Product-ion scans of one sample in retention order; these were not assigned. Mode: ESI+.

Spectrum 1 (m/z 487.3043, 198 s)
m/z (Th),Height
99.0425,0.03
133.0850,0.13
177.1110,0.06
221.1374,0.02
240.1217,0.02
252.1271,0.04
293.6764,0.04
296.1518,0.04
305.1565,0.04
315.6884,0.04
318.1645,0.03
340.1761,0.03
349.1820,0.03
393.2065,0.04
419.2222,0.03
435.2185,0.03
437.2306,0.04
470.2694,0.18
470.7701,0.07
471.2762,0.02
478.7840,1.00
479.2870,0.38
479.7862,0.16
480.2907,0.03
481.2621,0.57
481.7643,0.32
482.2668,0.09
487.2986,0.86

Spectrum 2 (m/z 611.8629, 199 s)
m/z (Th),Height
133.0839,0.18
177.1117,0.07
217.1032,0.06
239.1497,0.04
261.1297,0.09
283.1732,0.04
287.1484,0.04
305.1556,0.11
331.1753,0.06
349.1831,0.10
371.2281,0.04
375.1988,0.04
393.2087,0.15
419.2254,0.04
437.2354,0.10
438.2363,0.04
481.2633,0.08
503.2459,0.04
525.2900,0.04
600.3338,0.54
600.8366,0.40
601.3388,0.27
601.8387,0.10
608.3164,0.22
608.8447,1.00
609.3473,0.88
609.8480,0.47
610.3499,0.15

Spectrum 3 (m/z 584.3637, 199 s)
m/z (Th),Height
95.0497,0.07
133.0839,0.13
144.0752,0.05
155.0688,0.06
177.1106,0.08
181.0846,0.08
195.1257,0.05
261.1306,0.10
305.1580,0.11
349.1847,0.16
393.2101,0.17
437.2339,0.13
481.2615,0.12
492.2464,0.08
567.3323,0.09
568.3398,0.06
568.8343,0.06
569.3281,0.06
575.8435,0.60
576.3466,0.46
576.8474,0.20
577.3536,0.06
578.3203,0.54
578.8202,0.29
579.3268,0.09
580.3130,0.06
582.8282,0.06
584.3563,1.00

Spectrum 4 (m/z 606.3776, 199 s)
m/z (Th),Height
111.0429,0.03
133.0848,0.17
155.0694,0.03
177.1118,0.06
195.1204,0.04
199.0941,0.04
217.1062,0.05
239.1471,0.03
261.1297,0.08
305.1574,0.08
349.1810,0.09
393.2068,0.14
437.2355,0.10
438.2351,0.04
481.2574,0.08
525.2859,0.05
547.2712,0.03
589.3383,0.09
589.8450,0.09
597.8555,0.75
598.3576,0.52
598.8577,0.17
599.3648,0.03
600.3328,0.50
600.8344,0.32
601.3372,0.12
601.8466,0.03
606.3687,1.00

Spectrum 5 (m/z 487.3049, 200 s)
m/z (Th),Height
102.0578,0.08
133.0819,0.11
173.0792,0.07
177.1109,0.07
185.9973,0.07
221.1320,0.07
304.1507,0.08
315.6877,0.13
351.2065,0.07
399.6802,0.07
419.2222,0.08
426.2411,0.09
435.2209,0.10
437.2344,0.20
458.7820,0.07
470.2727,0.24
470.7661,0.09
472.1560,0.10
478.7797,1.00
479.2850,0.28
479.7853,0.17
481.2614,0.57
481.7641,0.43
482.2581,0.17
484.2897,0.12
485.2422,0.13
485.2912,0.08
487.2979,0.83

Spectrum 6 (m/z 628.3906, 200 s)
m/z (Th),Height
99.0429,0.04
111.0422,0.06
133.0843,0.22
137.0568,0.06
199.0953,0.05
217.1013,0.07
243.1209,0.08
269.1399,0.04
287.1441,0.06
305.1524,0.05
349.1858,0.08
393.2072,0.10
437.2342,0.10
481.2604,0.06
525.2859,0.05
608.3121,0.04
611.3465,0.12
611.8576,0.12
619.8685,0.44
620.3109,0.05
620.3728,0.26
620.8729,0.16
622.3469,0.28
622.8484,0.20
623.3501,0.16
626.3591,0.04
626.7955,0.06
628.3817,1.00

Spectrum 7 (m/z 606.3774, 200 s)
m/z (Th),Height
131.0682,0.04
133.0851,0.19
155.0675,0.03
177.1108,0.10
217.1015,0.06
261.1300,0.05
287.1491,0.04
305.1554,0.08
306.1672,0.04
349.1808,0.05
393.2090,0.06
437.2388,0.08
438.2402,0.03
481.2589,0.07
525.2849,0.05
526.2961,0.04
569.3093,0.05
586.3072,0.04
589.3511,0.05
597.8565,0.32
598.3563,0.30
598.8549,0.14
599.3534,0.04
599.8745,0.03
600.3346,0.33
600.8367,0.23
601.3387,0.08
606.3696,1.00

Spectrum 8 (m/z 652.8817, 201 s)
m/z (Th),Height
111.0418,0.12
133.0852,0.46
155.0689,0.09
177.1127,0.14
217.1021,0.07
243.1204,0.07
261.1296,0.19
283.1744,0.12
287.1459,0.07
305.1536,0.15
331.1765,0.13
349.1822,0.15
375.2060,0.07
393.2079,0.17
437.2363,0.18
481.2602,0.20
525.2889,0.14
569.3129,0.07
633.3658,0.08
633.8656,0.07
641.8849,0.39
642.3853,0.20
642.8923,0.16
644.3608,0.43
644.8621,0.30
645.3650,0.10
650.3954,0.81
650.8968,1.00

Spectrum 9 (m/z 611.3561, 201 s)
m/z (Th),Height
89.0590,0.02
111.0432,0.05
133.0846,0.13
177.1108,0.06
199.0931,0.02
239.1488,0.02
243.1203,0.02
261.1293,0.03
283.1760,0.02
305.1563,0.03
331.1724,0.02
349.1814,0.02
393.2077,0.04
437.2353,0.02
448.2622,0.02
481.2625,0.04
536.3134,0.02
567.3297,0.03
589.3411,0.02
589.8406,0.02
600.3323,0.13
600.8350,0.05
601.3385,0.03
608.3160,0.04
608.8457,0.22
609.3478,0.21
609.8489,0.08
611.3544,1.00

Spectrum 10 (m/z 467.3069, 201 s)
m/z (Th),Height
99.0436,0.09
124.0793,0.12
133.0840,0.09
177.1123,0.12
221.1316,0.10
263.1527,0.08
274.1798,0.12
284.1181,0.08
327.2066,0.10
435.2099,0.10
448.2599,0.12
449.2592,0.10
450.2753,0.17
454.8771,0.08
456.7762,0.17
457.2742,0.12
458.7872,0.89
459.2504,0.17
459.2880,0.46
459.7414,0.10
459.7886,0.12
461.2635,1.00
461.7669,0.33
462.2701,0.15
464.4592,0.09
464.9864,0.09
465.2929,0.10
465.7860,0.13

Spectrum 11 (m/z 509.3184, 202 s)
m/z (Th),Height
99.0415,0.06
129.0557,0.07
133.0849,0.19
177.1141,0.05
221.1333,0.05
305.1599,0.06
315.6853,0.05
337.6973,0.05
349.1829,0.09
351.1989,0.07
393.2099,0.06
403.7366,0.07
419.2191,0.06
435.2223,0.07
437.2365,0.11
456.7678,0.05
479.2473,0.09
481.2589,0.12
492.2831,0.06
492.7906,0.05
500.7988,0.93
501.3016,0.50
501.8062,0.10
502.3008,0.06
503.2758,0.59
503.7776,0.25
504.2779,0.13
509.3134,1.00

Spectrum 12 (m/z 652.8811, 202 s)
m/z (Th),Height
133.0851,0.39
155.0692,0.11
243.1213,0.05
261.1301,0.05
287.1458,0.08
331.1743,0.05
337.1023,0.07
349.1836,0.06
371.2233,0.05
393.2101,0.08
437.2336,0.06
463.2432,0.05
481.2622,0.09
525.2852,0.06
526.2875,0.05
631.3284,0.05
633.3682,0.05
633.8683,0.05
641.8809,0.23
642.3828,0.22
642.8835,0.12
644.3622,0.25
644.8617,0.18
645.3589,0.08
645.8608,0.06
650.3962,0.54
650.8996,0.49
652.8734,1.00

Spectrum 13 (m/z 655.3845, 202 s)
m/z (Th),Height
111.0428,0.07
133.0843,0.41
155.0693,0.07
177.1116,0.14
221.1365,0.06
239.1498,0.10
261.1311,0.05
305.1535,0.08
327.2011,0.09
331.1696,0.06
375.1988,0.06
393.2069,0.09
437.2388,0.10
438.2375,0.05
481.2575,0.14
492.2922,0.05
521.2493,0.05
525.2839,0.07
569.3155,0.06
631.3605,0.06
644.3554,0.34
644.8600,0.22
645.3622,0.17
651.8949,0.07
652.3458,0.27
652.8735,1.00
653.3745,0.81
653.8741,0.42

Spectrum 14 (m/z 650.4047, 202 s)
m/z (Th),Height
113.0592,0.06
131.0685,0.08
133.0850,0.29
155.0689,0.08
261.1321,0.11
287.1506,0.06
305.1591,0.11
337.1016,0.09
349.1806,0.09
375.1992,0.07
393.2050,0.13
419.2249,0.07
435.2069,0.06
437.2361,0.21
481.2574,0.10
525.2895,0.11
633.3757,0.11
641.8799,0.43
642.3831,0.27
642.8829,0.21
643.3819,0.08
644.3614,0.31
644.8589,0.12
645.3631,0.11
645.8665,0.08
648.8019,0.12
648.8845,0.06
650.3972,1.00

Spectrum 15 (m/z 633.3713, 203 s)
m/z (Th),Height
111.0451,0.02
113.0584,0.02
133.0851,0.14
137.0583,0.03
177.1105,0.05
195.1214,0.02
221.1373,0.02
239.1488,0.02
261.1277,0.03
265.1638,0.02
283.1731,0.02
287.1443,0.02
305.1566,0.02
375.1959,0.02
393.2065,0.02
419.2253,0.02
437.2363,0.05
481.2611,0.02
525.2944,0.04
622.3461,0.09
622.8488,0.06
623.3462,0.04
624.3593,0.02
630.3297,0.08
630.8588,0.32
631.3607,0.26
631.8605,0.11
633.3652,1.00

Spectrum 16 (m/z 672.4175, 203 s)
m/z (Th),Height
111.0426,0.05
133.0854,0.24
177.1115,0.09
261.1331,0.08
287.1485,0.04
305.1548,0.10
327.1992,0.04
349.1826,0.06
375.2067,0.04
393.2097,0.09
419.2271,0.05
437.2333,0.13
438.2330,0.06
481.2646,0.11
525.2861,0.08
565.2791,0.04
569.3086,0.06
609.3090,0.05
655.3810,0.04
663.8967,0.26
664.3943,0.14
664.8977,0.10
666.3712,0.19
666.8708,0.13
667.3805,0.06
670.3811,0.04
670.9009,0.04
672.4100,1.00

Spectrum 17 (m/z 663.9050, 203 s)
m/z (Th),Height
95.0473,0.03
133.0850,0.15
153.0908,0.03
177.1101,0.07
195.1221,0.04
261.1316,0.03
283.1755,0.05
331.1746,0.03
349.1855,0.06
393.2094,0.04
437.2342,0.04
481.2670,0.04
525.2874,0.03
569.3232,0.03
582.3547,0.03
597.3415,0.03
633.8418,0.03
634.3484,0.03
652.3499,0.04
655.3849,0.10
655.8812,0.06
660.3281,0.05
660.8378,0.10
661.3270,0.07
661.3621,0.11
661.8662,0.09
662.3619,0.06
663.8962,1.00

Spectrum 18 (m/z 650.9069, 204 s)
m/z (Th),Height
133.0851,0.62
155.0684,0.11
177.1125,0.27
217.1039,0.09
239.1472,0.17
261.1308,0.20
283.1741,0.09
287.1488,0.17
305.1559,0.20
327.1977,0.08
349.1821,0.29
375.2007,0.10
393.2093,0.26
437.2344,0.37
438.2417,0.09
481.2599,0.35
525.2860,0.31
547.2657,0.09
565.2893,0.11
633.3700,0.09
633.8741,0.10
641.8820,1.00
642.3862,0.57
642.8860,0.25
643.3866,0.11
644.3585,0.83
644.8599,0.49
645.3593,0.22

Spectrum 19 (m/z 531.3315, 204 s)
m/z (Th),Height
133.0851,0.32
144.0752,0.08
155.0726,0.25
166.0840,0.08
175.0912,0.11
177.1101,0.25
220.1288,0.08
287.1454,0.18
307.1801,0.09
331.1691,0.10
347.1682,0.11
348.1713,0.08
351.1976,0.11
393.2056,0.08
437.2420,0.15
514.2952,0.17
515.3021,0.16
520.0970,0.08
520.9543,0.09
522.8122,1.00
523.3119,0.62
523.8183,0.34
525.1284,0.09
525.2876,0.65
525.7897,0.25
526.2861,0.17
526.7946,0.08
529.2620,0.16

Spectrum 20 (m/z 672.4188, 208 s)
m/z (Th),Height
111.0434,0.07
133.0852,0.41
139.0754,0.05
155.0667,0.09
177.1101,0.12
181.0483,0.30
239.1457,0.08
283.1727,0.07
287.1428,0.07
306.1609,0.06
331.1523,0.08
343.1021,0.11
344.1008,0.04
349.1802,0.06
393.2055,0.05
437.2341,0.18
438.2386,0.04
481.2588,0.13
525.2847,0.14
526.2891,0.05
655.3743,0.05
663.8978,0.34
664.3988,0.20
664.8931,0.13
665.4045,0.07
666.3711,0.14
666.8726,0.15
672.4093,1.00

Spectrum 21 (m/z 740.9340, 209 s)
m/z (Th),Height
133.0849,0.23
134.0885,0.05
177.1102,0.07
221.1349,0.03
261.1297,0.04
287.1439,0.04
305.1534,0.06
327.1972,0.04
331.1725,0.03
349.1826,0.07
375.1993,0.04
393.2088,0.05
420.2339,0.03
437.2357,0.09
481.2582,0.12
525.2875,0.08
569.3085,0.04
699.3789,0.04
718.3887,0.03
729.9322,0.13
730.4376,0.12
730.9360,0.05
732.4151,0.07
732.9152,0.09
733.4135,0.04
738.4476,0.64
738.9510,0.51
740.9236,1.00

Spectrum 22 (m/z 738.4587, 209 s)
m/z (Th),Height
111.0395,0.04
133.0845,0.21
177.1104,0.05
199.0963,0.03
243.1198,0.03
287.1470,0.06
305.1545,0.04
327.2012,0.03
331.1757,0.04
349.1801,0.07
375.1951,0.04
393.2102,0.04
419.2292,0.03
437.2346,0.05
463.2465,0.03
481.2592,0.11
525.2858,0.10
569.3102,0.04
570.3206,0.03
613.3428,0.04
657.3655,0.03
729.9327,0.14
730.4358,0.07
730.9249,0.04
732.4122,0.06
732.9071,0.05
736.4294,0.03
738.4482,1.00

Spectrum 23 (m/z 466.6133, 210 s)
m/z (Th),Height
111.0433,0.16
133.0847,1.00
177.1113,0.66
195.1209,0.42
219.1212,0.14
221.1366,0.33
232.1293,0.12
239.1471,0.54
265.1656,0.15
283.1737,0.32
284.1789,0.19
287.1490,0.18
299.1722,0.17
313.8525,0.19
327.1987,0.51
331.1719,0.15
343.1956,0.20
371.2272,0.38
375.1983,0.19
404.2275,0.13
415.2540,0.49
419.2217,0.14
426.2395,0.15
437.2515,0.19
451.9330,0.17
452.2634,0.27
459.2739,0.25
463.2549,0.17

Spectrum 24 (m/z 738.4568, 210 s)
m/z (Th),Height
131.0718,0.05
133.0843,0.25
175.0960,0.04
177.1095,0.10
221.1363,0.04
239.1469,0.05
261.1263,0.05
283.1726,0.05
305.1545,0.07
327.1992,0.06
331.1738,0.04
349.1824,0.07
375.2002,0.04
393.2034,0.04
419.2303,0.04
437.2305,0.08
481.2598,0.17
507.2795,0.05
525.2858,0.12
569.3127,0.08
729.9328,0.15
730.4417,0.10
730.9407,0.04
732.4028,0.08
732.9053,0.09
736.4309,0.04
736.9311,0.06
738.4486,1.00

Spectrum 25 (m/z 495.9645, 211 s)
m/z (Th),Height
113.0590,0.19
131.0666,0.26
133.0846,1.00
177.1104,0.62
195.1219,0.22
221.1328,0.26
239.1484,0.28
243.1478,0.15
265.1612,0.18
283.1734,0.49
287.1444,0.23
305.1559,0.27
327.2022,0.32
349.1779,0.18
371.2235,0.47
375.2000,0.19
415.2532,0.54
437.2363,0.29
459.2774,0.34
481.2703,0.28
486.9574,0.39
487.2931,0.46
488.9449,0.53
489.2790,0.19
492.9655,0.29
493.2986,0.26
493.9304,0.34
494.2829,0.62

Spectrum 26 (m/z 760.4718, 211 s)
m/z (Th),Height
133.0847,0.25
177.1127,0.10
217.1053,0.05
221.1364,0.04
225.1131,0.04
243.1232,0.05
261.1292,0.05
283.1736,0.04
305.1574,0.07
327.2016,0.06
331.1745,0.05
349.1798,0.08
375.1948,0.04
393.2086,0.07
437.2373,0.04
438.2381,0.05
481.2576,0.12
525.2900,0.07
569.3143,0.08
613.3428,0.04
718.8992,0.05
721.4100,0.04
751.9438,0.08
752.4489,0.07
752.9513,0.05
754.4316,0.07
758.4348,0.05
760.4627,1.00

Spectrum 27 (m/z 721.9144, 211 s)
m/z (Th),Height
111.0433,0.03
133.0846,0.29
134.0910,0.03
137.0582,0.03
155.0684,0.03
177.1120,0.06
199.0965,0.02
221.1354,0.02
239.1463,0.03
261.1301,0.02
283.1690,0.03
305.1540,0.04
331.1782,0.03
349.1802,0.03
393.2102,0.04
437.2379,0.05
481.2603,0.04
525.2877,0.04
526.2850,0.03
569.3138,0.04
710.3973,0.05
710.9027,0.03
718.3845,0.05
718.9111,0.43
719.4120,0.31
719.9142,0.12
720.4125,0.08
721.9188,1.00

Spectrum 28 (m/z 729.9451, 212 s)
m/z (Th),Height
111.0423,0.08
133.0845,1.00
134.0876,0.07
155.0654,0.11
175.0962,0.08
177.1115,0.35
195.1234,0.09
239.1467,0.18
243.1190,0.13
245.1325,0.07
261.1267,0.12
283.1729,0.12
287.1476,0.11
305.1557,0.12
331.1715,0.09
349.1818,0.18
375.1988,0.15
393.2060,0.19
419.2237,0.09
437.2345,0.24
481.2607,0.22
525.2905,0.15
569.3092,0.14
570.3235,0.08
657.3689,0.11
721.4215,0.22
721.9175,0.11
722.4330,0.09

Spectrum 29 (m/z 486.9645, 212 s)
m/z (Th),Height
133.0845,1.00
155.0692,0.15
177.1119,0.57
178.1123,0.15
239.1478,0.46
265.1603,0.18
283.1714,0.30
287.1474,0.26
305.1572,0.23
327.2019,0.48
349.1828,0.23
358.2125,0.16
360.1966,0.18
371.2259,0.20
375.1962,0.20
393.2085,0.42
415.2556,0.24
416.2517,0.23
437.2333,0.57
459.2738,0.28
473.9355,0.23
474.2701,0.52
478.7847,0.18
479.9350,0.18
481.2758,0.88
481.9476,0.25
482.2623,0.28
486.9581,0.74

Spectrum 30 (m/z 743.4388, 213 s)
m/z (Th),Height
111.0432,0.04
133.0846,0.29
134.0882,0.03
155.0683,0.05
177.1110,0.11
195.1225,0.04
199.0939,0.03
261.1310,0.03
305.1551,0.05
327.2001,0.03
331.1722,0.03
349.1848,0.06
393.2069,0.10
437.2351,0.04
481.2625,0.11
482.2616,0.03
525.2878,0.08
569.3090,0.06
613.3423,0.04
657.3714,0.03
732.4109,0.07
732.9114,0.07
739.4529,0.05
739.9527,0.06
740.3945,0.09
740.9241,1.00
741.4244,0.71
741.9284,0.37

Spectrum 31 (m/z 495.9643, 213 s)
m/z (Th),Height
113.0602,0.11
133.0849,0.75
134.0880,0.08
151.0970,0.10
177.1104,0.41
195.1203,0.11
221.1372,0.20
239.1486,0.22
243.1235,0.08
265.1597,0.12
283.1730,0.18
327.2023,0.17
331.1769,0.08
338.1920,0.08
357.8781,0.10
371.2254,0.26
373.2263,0.08
375.1974,0.09
387.2241,0.08
402.2358,0.08
415.2549,0.22
416.2579,0.09
419.2263,0.08
459.2782,0.23
463.2526,0.09
488.9453,0.08
494.2792,0.20
495.9587,1.00

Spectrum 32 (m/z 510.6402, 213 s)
m/z (Th),Height
111.0418,0.17
133.0842,0.67
134.0849,0.15
137.0596,0.13
151.0936,0.13
177.1108,0.30
221.1347,0.27
239.1500,0.19
283.1727,0.25
305.1575,0.13
349.1802,0.22
371.2245,0.28
415.2505,0.20
437.2331,0.23
459.2764,0.16
481.2589,0.21
495.9573,0.32
496.2918,0.38
501.9681,0.64
502.3010,0.33
503.2855,0.99
503.9562,0.18
504.2967,0.14
507.3091,0.48
507.9804,0.16
508.3150,0.13
508.6059,0.46
508.9557,1.00

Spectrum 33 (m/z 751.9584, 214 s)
m/z (Th),Height
113.0579,0.02
131.0682,0.02
133.0855,0.18
155.0670,0.04
177.1114,0.05
217.1059,0.02
221.1370,0.03
225.1091,0.02
243.1191,0.05
305.1574,0.02
327.1979,0.04
349.1850,0.03
393.2061,0.05
420.2267,0.02
433.2062,0.02
437.2372,0.03
481.2621,0.03
525.2817,0.04
565.2828,0.02
569.3167,0.03
570.3103,0.02
613.3447,0.03
657.3513,0.02
743.4305,0.03
743.9346,0.04
744.4317,0.03
749.9074,0.02
751.9492,1.00

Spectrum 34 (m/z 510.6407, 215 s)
m/z (Th),Height
131.0703,0.11
133.0850,1.00
134.0867,0.14
137.0580,0.10
155.0707,0.10
177.1111,0.58
195.1218,0.15
221.1359,0.31
239.1466,0.36
265.1627,0.17
276.1539,0.12
283.1738,0.30
287.1492,0.11
327.2010,0.27
328.8605,0.11
331.1761,0.13
358.2093,0.13
371.2251,0.38
415.2542,0.29
459.2816,0.32
481.2652,0.11
495.9529,0.19
501.9648,0.14
502.3040,0.13
503.2961,0.23
503.6131,0.14
504.3026,0.14
508.9581,0.17

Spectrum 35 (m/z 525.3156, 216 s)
m/z (Th),Height
133.0851,0.49
177.1116,0.42
195.1215,0.11
221.1369,0.18
239.1483,0.20
265.1634,0.09
283.1723,0.13
287.1460,0.12
327.1994,0.11
331.1730,0.07
357.8759,0.09
371.2236,0.18
401.9009,0.09
415.2537,0.13
459.2792,0.21
481.2633,0.13
503.3005,0.16
511.3026,0.08
516.3070,0.11
516.9803,0.09
517.9612,0.23
518.2935,0.21
518.6290,0.08
521.9832,0.17
522.3176,0.21
523.2822,0.19
523.6375,0.33
525.3094,1.00

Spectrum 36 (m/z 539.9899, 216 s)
m/z (Th),Height
133.0855,0.66
177.1115,0.40
195.1221,0.18
221.1394,0.15
265.1639,0.14
283.1742,0.21
309.1883,0.15
327.2007,0.17
349.1824,0.14
371.2301,0.21
393.2059,0.14
437.2359,0.26
481.2617,0.34
503.3090,0.16
525.2913,0.21
525.6428,0.21
530.9874,0.49
531.3176,0.23
531.6532,0.34
532.6379,0.60
532.9736,0.45
533.3056,0.23
533.6420,0.18
536.6614,0.83
536.9948,0.65
537.3350,0.14
537.9578,0.49
538.3096,1.00

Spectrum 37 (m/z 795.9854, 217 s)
m/z (Th),Height
111.0412,0.29
113.0566,0.26
117.0906,0.22
131.0687,0.36
133.0845,1.00
151.0952,0.21
153.0550,0.29
177.1107,0.39
236.1380,0.20
243.1163,0.34
325.0847,0.18
349.1819,0.18
416.2566,0.21
437.2348,0.18
469.2965,0.25
481.2576,0.32
497.2482,0.18
507.2703,0.18
525.2897,0.20
569.3159,0.27
570.3226,0.18
595.3427,0.17
626.5900,0.20
645.8513,0.20
701.3885,0.18
788.4818,0.34
793.4224,0.20
794.4577,0.24

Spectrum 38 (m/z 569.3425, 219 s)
m/z (Th),Height
111.0422,0.11
133.0846,0.63
177.1110,0.44
195.1194,0.14
221.1358,0.15
239.1456,0.16
265.1711,0.11
283.1761,0.22
305.1557,0.13
371.2260,0.17
415.2503,0.29
437.2330,0.20
438.2412,0.11
459.2775,0.11
481.2583,0.18
525.2893,0.20
560.3324,0.21
560.6652,0.31
561.0012,0.19
561.3419,0.11
561.9840,0.22
562.3212,0.20
562.6551,0.11
566.0135,0.45
566.3432,0.47
566.6783,0.30
567.3090,0.42
567.6632,1.00

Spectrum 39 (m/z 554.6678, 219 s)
m/z (Th),Height
133.0847,1.00
137.0581,0.31
177.1108,0.53
178.1124,0.13
195.1215,0.15
221.1382,0.27
239.1472,0.27
283.1745,0.25
309.1907,0.13
327.2008,0.25
371.2266,0.28
415.2515,0.38
459.2802,0.27
481.2592,0.15
503.3045,0.27
525.2924,0.16
539.9756,0.14
540.3164,0.13
545.6564,0.15
545.9936,0.17
547.3181,0.21
547.6457,0.15
547.9778,0.27
551.3371,0.40
551.6724,0.34
551.9948,0.16
552.6348,0.16
552.9872,0.52

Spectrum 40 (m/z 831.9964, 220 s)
m/z (Th),Height
133.0856,0.47
134.0863,0.16
137.0588,0.14
175.0990,0.16
177.1076,0.17
219.1314,0.10
221.1361,0.13
243.1223,0.13
287.1448,0.19
305.1524,0.10
313.1678,0.12
377.2272,0.12
393.2110,0.13
394.2415,0.10
419.2311,0.10
437.2347,0.11
438.2371,0.18
459.2946,0.10
463.2540,0.10
525.2781,0.16
569.3088,0.11
820.4662,0.12
828.9713,0.89
829.1479,0.21
829.3938,0.13
829.4775,0.76
829.9851,1.00
830.4898,0.37

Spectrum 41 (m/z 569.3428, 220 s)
m/z (Th),Height
133.0852,0.79
134.0882,0.17
177.1111,0.57
221.1373,0.23
239.1457,0.15
243.1237,0.13
265.1628,0.18
283.1722,0.35
299.1761,0.17
327.1978,0.20
375.1979,0.14
393.2082,0.13
415.2527,0.23
437.2310,0.16
459.2782,0.18
481.2642,0.16
525.2889,0.21
560.3317,0.47
560.6697,0.21
561.3328,0.13
561.9891,0.45
562.3187,0.31
566.0098,0.62
566.3430,0.42
566.6784,0.29
567.0135,0.19
567.3083,0.35
567.6633,1.00

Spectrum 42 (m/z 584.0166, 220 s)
m/z (Th),Height
133.0853,0.42
144.0776,0.10
177.1110,0.14
195.1221,0.11
283.1731,0.12
305.1595,0.13
309.1934,0.10
331.1739,0.10
371.2218,0.13
375.1981,0.11
415.2532,0.11
437.2389,0.13
481.2598,0.18
503.2957,0.12
525.2863,0.17
554.6509,0.12
569.3280,0.11
575.0107,0.21
575.3465,0.23
575.6797,0.16
576.6580,0.52
576.9948,0.21
577.3336,0.16
580.6849,0.70
581.0182,0.48
581.3556,0.39
581.9841,0.21
582.3347,1.00

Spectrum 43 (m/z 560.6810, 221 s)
m/z (Th),Height
133.0857,1.00
137.0617,0.20
177.1116,0.51
217.0985,0.25
239.1487,0.22
261.1274,0.33
287.1438,0.23
305.1526,0.27
327.1982,0.35
349.1795,0.20
362.1804,0.18
371.2215,0.27
373.2361,0.19
459.2817,0.22
460.2792,0.22
476.2909,0.20
481.2572,0.24
503.3098,0.28
525.2921,0.31
546.0061,0.19
552.0199,0.29
552.9816,0.24
553.3246,0.25
553.9876,0.20
554.9954,0.25
555.3219,0.53
555.6578,0.38
558.6630,0.26

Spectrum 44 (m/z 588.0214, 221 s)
m/z (Th),Height
111.0425,0.12
133.0849,0.50
177.1113,0.20
349.1813,0.15
393.2094,0.20
437.2336,0.27
481.2616,0.30
525.2877,0.18
527.2910,0.12
569.3217,0.23
575.0187,0.24
576.6600,0.19
577.3411,0.13
580.6866,0.37
581.0203,0.32
581.3532,0.41
581.6948,0.17
581.9843,0.13
582.3384,1.00
582.6729,0.91
583.0078,0.40
583.3372,0.25
583.9915,0.36
584.3281,0.32
584.6668,0.41
585.2910,0.13
585.3311,0.17
586.3627,0.67

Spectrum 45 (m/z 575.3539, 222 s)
m/z (Th),Height
133.0867,1.00
177.1122,0.61
195.1206,0.35
221.1374,0.38
265.1604,0.49
327.2044,0.38
337.1082,0.42
349.1853,0.39
371.2243,0.42
375.2095,0.45
393.2097,0.82
394.8896,0.54
437.2345,0.36
459.2833,0.44
481.2634,0.71
507.2700,0.36
525.2965,0.65
561.9782,0.37
562.3129,0.35
562.8174,0.42
567.0231,0.43
567.6572,0.55
567.9954,0.42
569.3265,0.90
569.6614,0.99
569.9963,0.44
573.3339,0.57
573.6749,0.38

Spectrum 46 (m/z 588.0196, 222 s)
m/z (Th),Height
133.0853,0.76
177.1111,0.30
178.1133,0.23
221.1392,0.40
239.1467,0.25
349.1856,0.21
437.2346,0.31
481.2586,0.35
525.2867,0.50
526.2925,0.21
569.3228,0.34
575.0059,0.24
576.0156,0.23
576.6605,0.31
576.9959,0.24
580.6849,0.57
581.0242,0.42
581.3580,0.32
582.3384,1.00
582.6715,0.59
583.0107,0.66
584.0021,0.89
584.3381,0.62
584.6728,0.52
585.0149,0.44
585.3364,0.30
586.3622,0.56
588.0111,0.98

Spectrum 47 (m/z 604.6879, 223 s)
m/z (Th),Height
133.0854,0.44
239.1494,0.12
349.1811,0.12
393.2056,0.13
437.2380,0.14
481.2600,0.33
525.2870,0.24
526.2938,0.12
569.3103,0.16
590.0229,0.14
591.6697,0.19
595.3580,0.12
595.6967,0.12
596.0372,0.16
597.0083,0.63
597.3456,0.60
597.6785,0.23
598.0060,0.22
598.6752,0.20
599.0060,0.27
599.3298,0.25
601.0234,0.12
601.3717,0.19
601.7147,0.13
601.9837,0.12
602.6878,0.59
603.0227,1.00
604.6790,0.74

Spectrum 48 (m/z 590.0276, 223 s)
m/z (Th),Height
113.0586,0.26
133.0846,0.84
177.1089,0.44
283.1776,0.27
305.1581,0.33
309.1968,0.22
349.1776,0.31
393.2065,0.44
397.2474,0.23
437.2310,0.56
481.2632,0.72
525.2877,0.29
569.3125,0.23
570.3106,0.23
575.3341,0.25
581.0256,0.31
581.7095,0.28
582.3359,1.00
582.6667,0.87
583.0007,0.29
583.3401,0.28
584.0008,0.98
584.3397,0.39
584.6746,0.29
586.6948,0.25
587.6641,0.24
588.0084,0.71
588.3381,0.88

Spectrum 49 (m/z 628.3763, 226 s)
m/z (Th),Height
111.0404,0.10
133.0859,0.48
177.1122,0.33
209.0802,0.37
210.0885,0.13
239.1494,0.15
327.1972,0.19
347.2035,0.13
350.1857,0.12
375.1990,0.12
393.2123,0.16
415.2415,0.11
482.2612,0.11
569.3101,0.15
591.3569,0.12
613.3555,0.14
619.7087,0.12
620.6831,0.13
621.0193,0.14
621.1091,0.13
621.3567,0.11
621.6172,0.12
624.7073,0.27
625.0433,0.12
625.3763,0.14
626.3581,0.33
626.6996,0.25
628.3679,1.00

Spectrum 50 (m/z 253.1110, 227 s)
m/z (Th),Height
95.0599,0.03
98.0981,0.03
125.1071,0.05
126.0099,0.05
128.0256,0.03
136.0757,0.03
139.0058,0.05
142.1321,0.04
146.0963,0.03
152.0530,0.03
153.0198,0.09
155.0182,0.07
159.1629,0.03
170.0465,0.24
171.0521,0.05
172.0463,0.05
175.1122,0.03
177.0993,0.18
178.0989,0.08
184.1530,0.09
195.0391,0.04
199.0155,0.03
199.0604,0.03
217.1713,0.03
232.1071,0.03
247.1893,0.04
250.1866,0.03
253.1074,1.00

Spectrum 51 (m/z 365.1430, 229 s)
m/z (Th),Height
95.0861,0.62
110.0683,0.57
122.1038,0.49
179.0808,0.62
195.1394,0.68
197.9259,0.51
215.1406,0.70
219.0474,0.57
223.9830,0.51
233.0226,0.57
243.0985,0.35
251.9444,0.51
272.1521,0.65
303.1874,0.49
304.1956,0.95
306.1440,0.54
347.1887,0.59
363.1660,1.00
363.2213,0.46

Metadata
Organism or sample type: Homo sapiens
Mass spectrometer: maXis
Study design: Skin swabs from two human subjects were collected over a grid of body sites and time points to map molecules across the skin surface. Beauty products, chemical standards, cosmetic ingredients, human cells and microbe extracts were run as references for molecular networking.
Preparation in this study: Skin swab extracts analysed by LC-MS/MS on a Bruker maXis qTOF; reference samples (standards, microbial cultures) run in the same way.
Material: skin swab
Project: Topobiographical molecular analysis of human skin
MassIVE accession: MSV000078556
